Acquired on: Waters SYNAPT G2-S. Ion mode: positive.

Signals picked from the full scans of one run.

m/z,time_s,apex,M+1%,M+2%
227.059,200,2.7e3,13,-
415.164,200,2.7e3,-,-
211.094,200,1.8e3,-,-
280.152,200,1.8e3,-,-
287.091,200,1.4e3,-,-
430.128,200,1.0e3,-,-
209.049,200,6.7e2,-,-
233.077,200,5.7e2,-,-
220.099,200,4.5e2,-,-
139.007,200,4.2e2,-,-
251.126,201,1.6e3,-,-
161.060,201,1.5e3,-,-
216.138,201,1.3e3,-,-
311.182,201,7.3e2,-,-
266.142,201,6.9e2,-,-
357.005,201,3.6e2,-,-
451.197,201,3.5e2,-,-
197.129,202,5.7e3,-,-
265.141,202,1.3e3,-,-
273.111,202,1.3e3,-,-
221.128,202,9.8e2,-,-
199.181,202,5.0e2,-,-
309.167,202,4.4e2,-,-
307.152,202,4.0e2,-,-
265.107,202,3.9e2,-,-
413.264,202,3.9e2,-,-
295.151,203,1.5e3,-,-
337.162,203,5.9e2,-,-
308.147,203,4.5e2,-,-
223.131,203,4.4e2,-,-
153.055,203,4.2e2,-,-
303.087,204,5.1e2,-,-
293.137,205,2.3e3,-,-
197.081,205,1.7e3,-,-
460.211,205,1.7e3,-,-
311.147,205,5.2e2,-,-
237.061,205,4.4e2,-,-
231.139,205,3.6e2,-,-
130.065,206,2.7e3,-,-
541.802,206,1.7e3,-,-
